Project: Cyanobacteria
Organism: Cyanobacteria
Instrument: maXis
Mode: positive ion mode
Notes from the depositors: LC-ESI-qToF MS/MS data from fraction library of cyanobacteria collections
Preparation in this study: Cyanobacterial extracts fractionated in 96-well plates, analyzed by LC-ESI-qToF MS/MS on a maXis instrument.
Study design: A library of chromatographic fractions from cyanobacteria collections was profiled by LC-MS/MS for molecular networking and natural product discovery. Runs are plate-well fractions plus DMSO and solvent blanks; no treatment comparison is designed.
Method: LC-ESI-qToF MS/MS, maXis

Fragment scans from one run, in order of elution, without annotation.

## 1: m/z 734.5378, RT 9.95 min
high, > 50 %: [226.954 / 243.937 / 313.270 / 320.250 / 345.031 / 393.346 / 430.904 / 458.837 / 465.224 / 554.553]

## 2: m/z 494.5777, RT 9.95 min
high, > 50 %: [243.288 / 248.167 / 271.301 / 288.930 / 362.928 / 453.801 / 465.567 / 469.820 / 492.566 / 492.661]

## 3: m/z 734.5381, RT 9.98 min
high, > 50 %: [281.130 / 288.924 / 300.111 / 320.256 / 434.795 / 480.292 / 600.312 / 602.205 / 660.341 / 732.840]

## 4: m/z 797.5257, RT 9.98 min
high, > 50 %: [387.086 / 484.253 / 555.275 / 734.514]
mid, 15–50 %: [315.071 / 343.101 / 399.160 / 401.102 / 433.329 / 570.290]

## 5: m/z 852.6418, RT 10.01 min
high, > 50 %: [226.952 / 313.270 / 539.289 / 850.632]
mid, 15–50 %: [281.187 / 286.239 / 541.298 / 611.474 / 771.408 / 850.482]

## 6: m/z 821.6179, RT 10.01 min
high, > 50 %: [232.204 / 377.351 / 686.734 / 702.871 / 753.558 / 757.629 / 818.517 / 818.599 / 819.472 / 819.585]

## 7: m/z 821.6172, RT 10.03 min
high, > 50 %: [819.477]
mid, 15–50 %: [158.965 / 226.948 / 362.929 / 405.128 / 430.916 / 593.868 / 618.743 / 817.507 / 818.592]

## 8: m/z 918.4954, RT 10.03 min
high, > 50 %: [270.982 / 583.251 / 749.348 / 831.391 / 899.450]
mid, 15–50 %: [239.235 / 709.330 / 832.399 / 852.635 / 900.462]

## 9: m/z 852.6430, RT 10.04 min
high, > 50 %: [850.635]
mid, 15–50 %: [539.291]
low, ≤ 15 %: [226.945 / 239.234 / 299.205 / 313.272 / 355.287 / 848.513 / 850.780 / 850.918]

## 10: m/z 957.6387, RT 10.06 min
high, > 50 %: [198.965 / 226.954 / 277.025 / 313.279 / 471.205 / 482.553 / 701.357 / 754.536 / 894.632 / 909.465]

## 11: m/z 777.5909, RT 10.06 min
high, > 50 %: [763.489]
mid, 15–50 %: [125.144 / 158.961 / 294.935 / 359.173 / 387.231 / 587.462 / 773.473 / 774.882 / 775.454]

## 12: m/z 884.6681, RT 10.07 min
high, > 50 %: [495.298]
mid, 15–50 %: [410.469 / 413.261 / 494.558 / 495.560 / 496.304 / 503.346 / 866.630]
low, ≤ 15 %: [502.333 / 689.346]
